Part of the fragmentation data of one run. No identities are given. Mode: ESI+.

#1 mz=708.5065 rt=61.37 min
15-100%: 551.3254 607.3878 495.2633 184.0722 663.4503
0-15%: 185.0760 186.0765

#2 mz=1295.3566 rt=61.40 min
15-100%: 1260.9355 431.1630 661.4537 1260.0255 355.1171 357.0042 837.9832
0-15%: 1023.3141 520.9232 326.0135 283.1643 445.3138 446.0349 324.8679 417.0068

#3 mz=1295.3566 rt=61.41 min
15-100%: 1260.4500 1259.7579 1243.8785 577.2670 503.2535 430.1015 620.6180
0-15%: 1258.5201 355.1500 642.5782 281.0717 429.2184 1054.5975 889.4633 809.7050 519.2192 1261.4271 720.9016 537.7790

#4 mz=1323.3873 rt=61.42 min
15-100%: 355.1902 429.1741 1261.3883 430.2184 357.1237 503.2590 356.1119 341.0074 343.0067 372.9848 280.9951 1260.1519 504.1281
0-15%: 1037.9915 325.0337 431.1946 1245.5698 371.1379 844.6691 327.0386 445.1713 1050.5909

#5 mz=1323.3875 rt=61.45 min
15-100%: 429.1864 1260.4296 355.1071 356.1374 371.1129 341.0358 281.2994 651.1251 430.1731 324.9846 445.2045 799.1805 520.1047 503.3149 1244.4441
0-15%: 1258.7180 800.2725 633.7267 326.2083 282.1114 577.2433 578.2363

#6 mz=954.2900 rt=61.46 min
15-100%: 237.0777 239.0744 238.0783
0-15%: 223.0618 349.7185 864.3032 485.0962 784.0121

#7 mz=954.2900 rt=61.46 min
15-100%: 905.2948
0-15%: 904.3262 237.1081 683.2324

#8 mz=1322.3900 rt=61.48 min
15-100%: 355.1315 1259.0907 429.1589 281.0094 341.0178 503.1492
0-15%: 324.9645 888.5929 1259.7427 1207.1307 929.7050 1065.8558 519.2134 369.1114 577.3190 267.0827

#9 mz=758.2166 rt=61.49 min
15-100%: 299.0603 281.0498 359.0269 149.0441 341.0163 415.0347 221.0832 355.0681 184.0722 225.0417 344.9746 239.0936 285.0083 167.0545
0-15%: 429.0867 326.9636 475.0012 147.0649 400.9828

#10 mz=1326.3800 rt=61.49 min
15-100%: 1263.2981 357.0750 355.0756 430.1083 325.0566 375.1827 445.3571 414.8953 447.1712 356.0298 281.0139 429.1964
0-15%: 432.2432 373.1908 269.9139 431.0605 504.0376 282.1037 298.1136 418.0866 327.9164 372.1084

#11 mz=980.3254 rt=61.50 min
15-100%: 903.3574 600.5516 237.0529
0-15%: 599.6345 607.2787 341.1073 681.1368 963.0354 922.1215 503.2297 355.0482 836.7135 840.9419 537.7607 570.6953 833.9525 282.3132 937.1208 883.9233 918.5342 740.3950 904.0012

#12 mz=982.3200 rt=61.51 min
15-100%: 905.3636 505.2297 835.9932 819.6859 836.8756 281.2527 965.7771 429.3925
0-15%: 964.1443 923.4590 842.0483 298.9531 402.2947 902.0798 431.1365 327.2567 886.6754 342.1210 433.3779

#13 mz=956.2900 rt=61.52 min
15-100%: 237.0780 900.4581 239.0743 238.0794 899.4561
0-15%: 331.4114 558.4802 412.0846 304.3224 381.1999 266.8706 593.0537 312.0457 540.0902

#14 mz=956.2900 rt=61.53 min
15-100%: 907.2623
0-15%: 900.6650 237.0345 899.5563

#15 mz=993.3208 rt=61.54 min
15-100%: 603.7155 975.9526 797.8929 493.5216 491.7070 869.6837 879.7319 810.8912 830.7310 712.5577 829.8961 244.1922 934.1345 604.6171 615.7457 835.6605 587.6820 950.0521 871.7788 287.0972 277.2502 974.7216

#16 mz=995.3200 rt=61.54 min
15-100%: 836.9808 833.8978 341.0703 493.4452 904.8156 605.9761 899.8163 680.4783 978.6537 619.7118 790.7756 977.8513 812.0869 785.7825 614.6033
0-15%: 913.8447

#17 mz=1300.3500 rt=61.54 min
15-100%: 1265.3521 1264.3671

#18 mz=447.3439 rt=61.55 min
15-100%: 289.0570 141.0514 307.1747
0-15%: 99.1008 431.0947 148.9586

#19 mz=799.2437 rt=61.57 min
15-100%: 183.9895 739.6033 781.7502 657.6356
0-15%: 755.5946 658.7340 740.6259 756.5980 184.8759 615.6958

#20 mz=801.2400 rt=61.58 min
15-100%: 659.6642 184.0016 660.6521
0-15%: 782.8279 638.7593 185.0341 741.6655 783.7788 757.5753 742.6779

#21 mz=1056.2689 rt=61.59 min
15-100%: 355.0371 371.0469 445.0899 429.0287 341.0424 266.9904 281.0536
0-15%: 519.1448 1038.0458 250.9088 503.2008 324.9119 1039.0035

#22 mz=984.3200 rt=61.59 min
15-100%: 967.0751 907.2910 965.8701 237.1140 524.7368 672.8401 810.6698 671.5787 727.5122 520.2372 949.0349 947.7650 934.9448 436.3848 801.8605 812.1412 929.0347 600.5520 281.0089 702.5560 838.8147 784.2021

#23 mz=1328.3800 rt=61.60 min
15-100%: 1264.3356 1265.4296 343.1259 952.1659 1311.4979 1309.7466 354.8530 429.0446 447.1841 357.0257 430.2737 826.6400 415.1187 432.2036 358.1234 650.6045 1043.4717 507.1779 433.0232
0-15%: 1069.9847 282.9882 356.1910

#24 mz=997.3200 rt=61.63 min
15-100%: 835.8865 813.9081 814.8163 979.1185 980.1156 915.9760
0-15%: 937.9268 934.9122 810.0302 939.5111 744.4410 429.2005 445.2042 735.4929 415.4238 944.0648 425.7525 837.6001 956.0870 650.4476 897.1754 711.6187

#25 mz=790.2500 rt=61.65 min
15-100%: 184.0488 185.0106 771.7539
0-15%: 185.9933 605.6982 649.6805

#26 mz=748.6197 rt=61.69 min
15-100%: 184.0283
0-15%: 364.2717 607.6080 385.2518

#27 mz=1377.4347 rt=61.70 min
15-100%: 754.6941 731.3735 1359.2491 1174.5659 1012.2150 1350.5939 1130.1075 1016.5354 1190.9281
0-15%: 815.8123

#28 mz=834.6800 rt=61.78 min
15-100%: 776.6544
0-15%: 774.6580 775.6779 649.6345 446.4002 652.6804 747.6678

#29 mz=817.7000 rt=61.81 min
15-100%: 184.0724 185.0761
0-15%: 186.0768

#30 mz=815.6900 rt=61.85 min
15-100%: 184.0470 797.7802
0-15%: 185.0288 796.7717

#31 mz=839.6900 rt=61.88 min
15-100%: 779.6871 780.6407 183.9913 654.6248
0-15%: 778.7515 821.7451 698.6647

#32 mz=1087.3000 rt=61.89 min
15-100%: 1068.9945 355.0342 1038.2565 1069.9963 446.2101 281.0394 356.0378 1005.8611 1028.9099 520.0924 371.1463 430.1200 1027.2365 372.0811 373.1253 357.1689 489.2590 341.0503 432.0760 1010.9899 1051.7386 431.0585

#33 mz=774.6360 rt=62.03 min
15-100%: 184.0301 633.6530
0-15%: 731.5898 390.2771 756.7780

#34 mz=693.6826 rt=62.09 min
15-100%: 675.6870 676.6632 658.6677 648.7895
0-15%: 552.6796 437.5223 649.6641 455.5197 594.5876 436.3639 633.5836 657.7845 412.3617 631.6424 630.8019 578.6782

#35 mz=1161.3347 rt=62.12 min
15-100%: 1113.2737 429.1347 355.0894 431.1131 1127.4272 430.1386 357.1696
0-15%: 356.1446 503.2081 281.1539 505.1866 1111.7035 1097.2449 341.0773 267.1156 1126.8049 1145.0311 445.2416 447.2531 771.0676 342.1234 325.0836

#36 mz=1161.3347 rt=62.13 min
15-100%: 1112.1724 429.1062 1126.5347 355.0973 430.1173 503.1407 504.1423 281.0447
0-15%: 356.0839 267.0864 341.0449 282.2140 342.0797 1125.9115 577.2513 371.1611 445.2406 578.2663 415.1413

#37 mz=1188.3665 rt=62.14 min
15-100%: 355.0960 429.1117 503.2006 356.1472 341.0815 1112.3279 430.1940 1126.3768 281.0984 504.2313
0-15%: 371.0635 652.2296 342.1134 446.1812 1171.1344 445.1870 372.2400 519.2950 577.6465 578.2548 1111.0620 282.0496

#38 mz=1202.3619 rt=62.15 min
15-100%: 1185.0488 1121.8802 1144.0336 1038.0325 1186.0195 800.5710 1145.1266 782.5447 1020.2037 836.7209 1067.1476 596.5369 962.0002 1008.7410 738.0146 1167.1727 951.9176 973.7266 1140.1497 816.7164 905.9708 960.9049

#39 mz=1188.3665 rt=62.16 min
15-100%: 429.0543 355.0200 1111.3032 503.0683 1125.3706 340.9824 281.0955
0-15%: 371.1531 445.2031 325.0336 577.0951 1124.6770 651.1783 1110.1010 266.9790 1169.8235 415.0746 519.2770 295.0365 1095.2094

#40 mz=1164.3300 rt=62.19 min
15-100%: 1115.3436 1129.3910 431.0888 355.1736 357.1115 429.1228 1114.2712 430.2177
0-15%: 342.9051 505.2640 356.1839 432.2007 281.1366 504.3673 358.2278 433.2725 654.1544 341.1243 579.2169

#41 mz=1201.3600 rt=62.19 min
15-100%: 1183.5864 1042.2061 666.1080 1129.1899 479.4701 847.7639 1138.1886 716.7645 1070.9004 1165.3457 1150.7162 961.8916 818.7706 1015.8727 1146.3827 1010.9449 599.4745 811.8479 898.5077 916.4963 439.4359 826.7020

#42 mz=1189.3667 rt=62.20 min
15-100%: 429.1187 1114.4745 430.0286 355.1155 356.1411 431.0600 1113.8411 1128.4467 357.1512 281.0524 432.0613 504.1207 342.0771 343.0262 506.1507 341.0014 505.1772 282.9690
0-15%: 445.2471 447.1625 326.8918 371.1112

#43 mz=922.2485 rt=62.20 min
15-100%: 236.9816
0-15%: 311.0615 429.0965 371.0589 355.1026 459.1918 445.1062 207.0179 340.9929 607.0853 281.0334 385.1006 519.1473 503.0598 533.1334 266.9080

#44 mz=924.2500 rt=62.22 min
15-100%: 237.0777 238.0786 239.0739
0-15%: 556.9104 528.5855 342.1600 128.9177 400.2112 744.3745 328.2430 647.3633 435.2291 214.0422 246.1898 104.0650 331.3029 519.8469 311.0946 108.9122 311.0712 157.0196 192.8855

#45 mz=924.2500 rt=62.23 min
15-100%: 237.0780 238.0844 239.1428 311.2379
0-15%: 371.1901 609.2942 207.0819 385.2394 355.2880 341.1071 607.3324 447.1915 356.1896 281.1282 312.1877 372.1329 864.6746 313.2260

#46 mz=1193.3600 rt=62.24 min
15-100%: 1116.3698 355.1422 1130.2085 342.0285 357.1744 356.1519 432.1494 430.0626 505.2118 431.1106 447.2413 1115.4606 374.1456 1175.1748 429.1902 359.1385 340.9822 343.0260 358.1827 578.0823
0-15%: 269.1269 1135.1029

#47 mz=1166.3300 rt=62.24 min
15-100%: 225.0429 882.2964 303.7828 699.1415 462.5673 883.7605 222.9813 126.0550 1027.0503 916.1600 138.1230 599.1153

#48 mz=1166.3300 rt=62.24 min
15-100%: 1117.2510 1131.4719 357.0640 1115.6318 431.0979
0-15%: 432.0925 343.0546 355.1152 356.0788 1147.9891 506.1069 507.2853 281.9711 429.2026 655.4107 430.1258 283.0464 1101.3177 505.2478

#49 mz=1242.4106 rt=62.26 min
15-100%: 1183.0686 1216.1652 1225.2349 932.3274 961.1528 906.0641 837.4900 987.9734 1071.8491 351.4268 1085.0420 882.6932 618.7866 1172.9952 1116.0009 1145.4362 508.5706 786.6426 633.2023 699.6432 639.4656 810.6395

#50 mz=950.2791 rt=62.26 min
15-100%: 932.9281 931.9772 889.7135 616.2827 887.5354 852.9482 890.5435 355.2540 663.2641 783.6155 309.1266 941.5596 652.6687 552.6451 905.3937 523.3399 915.3174 907.5573 869.9161 809.9211 607.5270 873.5341

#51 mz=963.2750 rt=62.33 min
15-100%: 945.8497 944.9435 903.7742 878.8918 864.0332 904.7715 703.8145 899.9010
0-15%: 707.5796 779.3486 927.7825 603.5703 905.7639 902.8561 881.8241 681.6863 813.6979 844.5519 874.6062 756.4233 917.3755 864.9215

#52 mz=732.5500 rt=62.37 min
15-100%: 183.9946 364.2325 591.5879 420.3106
0-15%: 714.5962 369.3091 715.5955 392.2963 627.5597 393.2851

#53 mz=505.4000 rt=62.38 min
15-100%: 282.9893 281.0149 487.4322 417.0556 281.9955 488.4438 342.9993
0-15%: 460.4016 223.0898 221.0964 415.1210 284.1128 341.0204 486.5442 469.4511 459.4556 222.1800 497.0140 442.2856 431.3954 445.4228 342.0755

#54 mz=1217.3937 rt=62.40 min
15-100%: 1200.1486 1158.9967 1130.1305 812.3007 814.8625 828.0122 1184.0854 914.8616 1136.2411 558.4017 989.1843 938.1620 1047.8458 1166.9257 1104.8870 936.7628 1046.3143
0-15%: 837.8390 682.7048 1076.9087 1088.0157 661.3822

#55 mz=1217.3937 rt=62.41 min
15-100%: 1200.0938 1185.9709 468.0694 1055.9662 1165.8044 941.2208 923.9532 708.9728 1034.1580 959.7867 783.9053 575.5248 1168.9683 951.9952 1157.2592 623.1830 1018.0455 1031.0444 1103.5825 639.1898 1199.0282 848.9833

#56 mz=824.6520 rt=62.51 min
15-100%: 683.6221 183.9613 765.6185 764.6494
0-15%: 644.6582

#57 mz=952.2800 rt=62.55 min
15-100%: 903.2975 933.9285 237.0155
0-15%: 934.9844 681.3896 892.7048 891.8829 833.6373 355.1437 902.3209 445.1742 670.5356 314.3902 322.0542 785.7870 605.6133 851.8054 878.6116

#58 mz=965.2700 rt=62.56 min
15-100%: 947.9430 947.0186 906.8518 551.6871 905.7375 907.9418 871.9822 578.5471 618.7760 693.6790 852.1921 877.9993 884.1471 791.6011
0-15%: 854.7108 665.7880 921.8704 787.8163 664.7142 427.2711 901.9407 779.5692

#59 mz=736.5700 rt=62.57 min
15-100%: 184.0725 185.0761
0-15%: 186.0768

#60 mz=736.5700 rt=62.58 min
15-100%: 184.0396 185.0179
0-15%: 185.9919 612.7383 691.6740 718.7084

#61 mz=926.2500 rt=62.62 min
15-100%: 236.9837 238.0565 239.1082 907.8827 866.7565 908.7681 311.0421 865.8079 430.1518
0-15%: 864.8536 867.7466 240.0627 461.0050 431.1694 909.5833 356.0042 312.0419 841.9150 881.9001 891.0198 449.1234 448.0919

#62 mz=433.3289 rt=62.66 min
15-100%: 275.1045 289.0683 141.0699 127.0561 320.8641 322.9500 85.1060 307.1501 293.1572 148.9928 415.3895 99.1052
0-15%: 318.9875 345.0676 209.0053 321.9326 424.8813 370.2724 416.3720

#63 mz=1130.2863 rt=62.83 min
15-100%: 355.0323 371.0862 445.1300 356.1164 429.1292 372.0829 341.0013 446.1862 281.0548 267.0962 430.1828 1029.6943 342.0283 503.0992 268.0096 519.1895 325.0571 1085.7125
0-15%: 520.1421 251.0547 504.1851 326.0789

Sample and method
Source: Mus musculus
Instrument: LTQ Orbitrap Velos
Study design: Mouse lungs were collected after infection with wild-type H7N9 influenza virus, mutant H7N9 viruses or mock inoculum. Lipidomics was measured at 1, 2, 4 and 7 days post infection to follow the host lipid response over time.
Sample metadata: material: lung; method: lipidomics LC-MS/MS positive mode, LTQ Orbitrap Velos; time: 4 days
Data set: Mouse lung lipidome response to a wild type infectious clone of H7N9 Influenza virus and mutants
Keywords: omics, lipidomics, H7N9
Repository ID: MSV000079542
